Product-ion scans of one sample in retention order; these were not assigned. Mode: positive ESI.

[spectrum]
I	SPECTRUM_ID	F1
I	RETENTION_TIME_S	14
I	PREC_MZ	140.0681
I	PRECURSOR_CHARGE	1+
Ion m/z;Abund
82.9450;1.00
80.9480;0.98
140.0682;0.66
74.0967;0.38

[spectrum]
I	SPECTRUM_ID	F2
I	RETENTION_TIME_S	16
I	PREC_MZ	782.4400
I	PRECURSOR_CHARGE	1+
Ion m/z;Abund
80.9480;1.00
256.8206;0.43
198.8621;0.30
82.9450;0.30
254.8235;0.29
196.8650;0.27
258.8176;0.18
138.9064;0.12
314.7789;0.09
432.6936;0.09
200.8591;0.08
140.9035;0.07
430.6965;0.07
372.7379;0.07
374.7350;0.05
316.7758;0.05
312.7815;0.04

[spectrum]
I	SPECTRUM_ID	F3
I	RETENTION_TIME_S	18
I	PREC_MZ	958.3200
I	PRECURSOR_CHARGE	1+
Ion m/z;Abund
80.9480;1.00
256.8207;0.46
82.9450;0.33
198.8622;0.27
254.8234;0.26
196.8651;0.24
258.8175;0.22
138.9064;0.09
314.7785;0.09
140.9035;0.08
200.8595;0.07
430.6966;0.07
372.7381;0.07
432.6930;0.07
374.7348;0.06

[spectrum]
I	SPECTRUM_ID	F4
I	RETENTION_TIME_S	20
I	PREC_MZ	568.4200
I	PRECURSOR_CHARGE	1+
Ion m/z;Abund
80.9480;1.00
256.8199;0.53
82.9450;0.49
198.8623;0.45
258.8175;0.26
138.9064;0.21
200.8595;0.18
140.9037;0.16
254.8238;0.08
196.8657;0.07
161.1460;0.05
191.0122;0.05
124.9256;0.05
403.4263;0.04
94.0772;0.04
217.9272;0.04

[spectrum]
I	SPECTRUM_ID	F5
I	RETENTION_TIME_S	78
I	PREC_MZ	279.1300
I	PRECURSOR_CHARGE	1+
Ion m/z;Abund
135.0441;1.00
279.1331;0.23
149.0235;0.20
80.9480;0.18
84.9598;0.10
84.0809;0.09
228.9143;0.05
70.0655;0.05
256.8824;0.05
195.0885;0.04

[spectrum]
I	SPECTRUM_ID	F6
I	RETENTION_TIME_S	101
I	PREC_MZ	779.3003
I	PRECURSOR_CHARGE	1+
Ion m/z;Abund
315.1555;1.00
259.1186;0.78
421.1616;0.50
271.1183;0.28
284.1135;0.17
137.0821;0.15
298.1291;0.14
389.1362;0.10
316.1583;0.07

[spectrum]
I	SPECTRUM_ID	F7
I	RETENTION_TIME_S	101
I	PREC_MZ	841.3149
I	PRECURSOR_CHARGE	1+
Ion m/z;Abund
421.1620;1.00
389.1344;0.20
422.1659;0.13

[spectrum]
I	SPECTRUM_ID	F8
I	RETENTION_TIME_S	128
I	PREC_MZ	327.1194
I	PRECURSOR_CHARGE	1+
Ion m/z;Abund
327.1196;1.00
257.1030;0.88
135.0664;0.28
258.1060;0.08

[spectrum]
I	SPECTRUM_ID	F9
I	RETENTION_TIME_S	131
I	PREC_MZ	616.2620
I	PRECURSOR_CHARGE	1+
Ion m/z;Abund
341.1356;1.00
244.1078;0.45
257.1028;0.26
342.1386;0.07

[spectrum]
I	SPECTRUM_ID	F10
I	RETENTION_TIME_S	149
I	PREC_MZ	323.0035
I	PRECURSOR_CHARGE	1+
Ion m/z;Abund
323.0036;1.00
196.0994;0.21
228.0893;0.10
197.1029;0.02
172.0993;0.01

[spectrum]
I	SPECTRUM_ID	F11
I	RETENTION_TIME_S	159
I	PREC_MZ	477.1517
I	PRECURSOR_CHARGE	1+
Ion m/z;Abund
477.1523;1.00
407.1348;0.77
393.1556;0.46
285.0977;0.22
271.1183;0.21
135.0440;0.21
408.1397;0.08
89.0599;0.05
394.1595;0.05
255.0874;0.04
257.1036;0.04

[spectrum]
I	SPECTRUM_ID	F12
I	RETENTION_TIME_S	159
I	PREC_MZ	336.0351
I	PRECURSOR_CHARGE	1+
Ion m/z;Abund
336.0351;1.00
320.0086;0.71
321.0116;0.25
250.9998;0.09
57.0452;0.08
170.0837;0.07
197.0945;0.05
254.1159;0.05
235.9761;0.03
169.0759;0.03
252.0022;0.03

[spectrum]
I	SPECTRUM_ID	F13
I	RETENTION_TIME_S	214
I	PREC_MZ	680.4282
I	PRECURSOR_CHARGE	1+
Ion m/z;Abund
232.1079;1.00
449.3272;0.65
257.1029;0.41
341.1356;0.27
110.0712;0.18
680.4277;0.17
135.0663;0.15
127.0613;0.10
450.3304;0.09
219.0990;0.07
135.0440;0.06
233.1112;0.06
312.1318;0.06
79.0544;0.04

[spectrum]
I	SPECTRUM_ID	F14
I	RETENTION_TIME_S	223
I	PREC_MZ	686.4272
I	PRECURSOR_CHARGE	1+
Ion m/z;Abund
393.3262;1.00
232.1079;0.72
110.0712;0.47
624.4274;0.25
135.0438;0.21
258.1100;0.15
411.3357;0.13
394.3295;0.13
233.1112;0.07
625.4328;0.06
120.0557;0.06
454.3582;0.05
453.3545;0.05
642.4400;0.05
259.1164;0.04
257.1026;0.04

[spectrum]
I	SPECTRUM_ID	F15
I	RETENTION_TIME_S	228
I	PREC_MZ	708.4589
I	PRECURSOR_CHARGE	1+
Ion m/z;Abund
232.1080;1.00
477.3586;0.57
257.1029;0.49
341.1357;0.35
110.0712;0.18
135.0664;0.17
708.4595;0.14
127.0613;0.11
219.0989;0.10
312.1320;0.08
135.0440;0.07
478.3618;0.07
91.0541;0.05
79.0544;0.05
233.1113;0.04

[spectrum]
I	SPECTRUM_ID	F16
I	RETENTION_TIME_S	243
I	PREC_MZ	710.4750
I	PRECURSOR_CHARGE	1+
Ion m/z;Abund
232.1079;1.00
479.3740;0.65
257.1027;0.44
341.1356;0.24
710.4756;0.18
110.0712;0.16
135.0663;0.15
233.1113;0.11
127.0613;0.09
480.3770;0.08
135.0439;0.08
219.0986;0.06
312.1329;0.05

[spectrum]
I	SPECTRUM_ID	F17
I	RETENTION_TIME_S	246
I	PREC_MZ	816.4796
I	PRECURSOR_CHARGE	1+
Ion m/z;Abund
366.1447;1.00
391.1396;0.32
451.3429;0.24
244.1078;0.20
269.1029;0.19
475.1721;0.16
135.0439;0.13
367.1476;0.08
418.1746;0.07
816.4810;0.07
127.0614;0.05

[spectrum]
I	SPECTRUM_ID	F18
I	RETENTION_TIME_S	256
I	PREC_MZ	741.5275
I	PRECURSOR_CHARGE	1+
Ion m/z;Abund
379.2819;1.00
385.2347;0.14
380.2851;0.11

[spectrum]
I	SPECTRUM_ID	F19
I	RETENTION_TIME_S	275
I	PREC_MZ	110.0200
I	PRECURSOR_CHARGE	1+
Ion m/z;Abund
87.0041;1.00
96.0093;0.10
88.0042;0.10
77.9989;0.09
97.0095;0.06

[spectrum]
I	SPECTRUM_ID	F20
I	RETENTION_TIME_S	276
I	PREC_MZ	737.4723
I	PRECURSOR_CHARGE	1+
Ion m/z;Abund
391.2217;1.00
341.1363;0.30
257.1034;0.17
342.1372;0.11
392.2262;0.08
62.9821;0.05

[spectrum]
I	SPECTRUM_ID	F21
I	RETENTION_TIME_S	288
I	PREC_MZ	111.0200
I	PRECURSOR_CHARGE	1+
Ion m/z;Abund
87.0041;1.00
88.0042;0.69
97.0095;0.39
89.0019;0.11
96.0093;0.10
77.9989;0.08
98.0072;0.07

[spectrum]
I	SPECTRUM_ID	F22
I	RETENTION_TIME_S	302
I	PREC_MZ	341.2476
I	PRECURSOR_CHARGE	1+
Ion m/z;Abund
341.2503;1.00
81.0700;0.70
131.0853;0.58
91.0541;0.58
119.0857;0.55
93.0699;0.54
67.0546;0.52
129.0700;0.50
257.1032;0.48
309.2209;0.48
117.0700;0.47
133.1010;0.46
143.0856;0.44
95.0855;0.44
145.1012;0.43
105.0700;0.42
79.0544;0.40
159.1168;0.36
199.1479;0.35
185.1321;0.32
157.1012;0.32
171.1167;0.32

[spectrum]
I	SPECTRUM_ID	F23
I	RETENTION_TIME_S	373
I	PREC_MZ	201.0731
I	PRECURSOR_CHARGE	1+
Ion m/z;Abund
201.0731;1.00
128.1433;0.31
114.9565;0.03
120.8796;0.02
132.9953;0.02
138.1384;0.02
56.9725;0.02
61.8939;0.02

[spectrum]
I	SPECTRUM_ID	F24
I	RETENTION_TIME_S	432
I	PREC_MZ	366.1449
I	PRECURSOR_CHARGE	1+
Ion m/z;Abund
162.9979;1.00
366.1433;0.56
244.1071;0.49
90.9768;0.34
230.9852;0.34
358.2560;0.06
152.8107;0.05
187.0536;0.05
208.8488;0.05
175.1250;0.05
119.9827;0.04

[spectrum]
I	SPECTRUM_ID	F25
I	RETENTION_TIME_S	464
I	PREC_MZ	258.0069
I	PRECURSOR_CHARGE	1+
Ion m/z;Abund
80.9480;1.00
87.9771;0.95
104.0083;0.74
90.9767;0.42
190.0202;0.18
147.0143;0.13

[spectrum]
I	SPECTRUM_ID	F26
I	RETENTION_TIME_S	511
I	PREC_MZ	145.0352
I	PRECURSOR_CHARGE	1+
Ion m/z;Abund
84.9597;1.00
122.0192;0.68
121.9661;0.39
102.9702;0.24
99.0440;0.13
120.9808;0.11
62.9294;0.06
97.0076;0.05
127.0389;0.05
71.0494;0.04

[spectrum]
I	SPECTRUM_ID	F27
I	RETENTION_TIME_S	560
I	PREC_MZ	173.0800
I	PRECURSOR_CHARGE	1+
Ion m/z;Abund
149.9404;1.00
150.0142;0.45
90.9032;0.36
131.9297;0.32
173.0784;0.31
122.0192;0.23
148.9770;0.20
132.0036;0.09
149.9612;0.08
146.0811;0.08
130.9665;0.08
167.9509;0.05
125.9609;0.05
69.0338;0.04
57.0340;0.04
108.9136;0.04

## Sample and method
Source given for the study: environmental samples
MS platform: Q Exactive
Study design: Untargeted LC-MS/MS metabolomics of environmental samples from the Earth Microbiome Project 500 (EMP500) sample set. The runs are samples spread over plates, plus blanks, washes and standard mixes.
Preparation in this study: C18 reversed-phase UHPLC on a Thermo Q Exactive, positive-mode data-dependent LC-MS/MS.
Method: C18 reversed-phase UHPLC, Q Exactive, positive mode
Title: EMP 500 Metabolomics
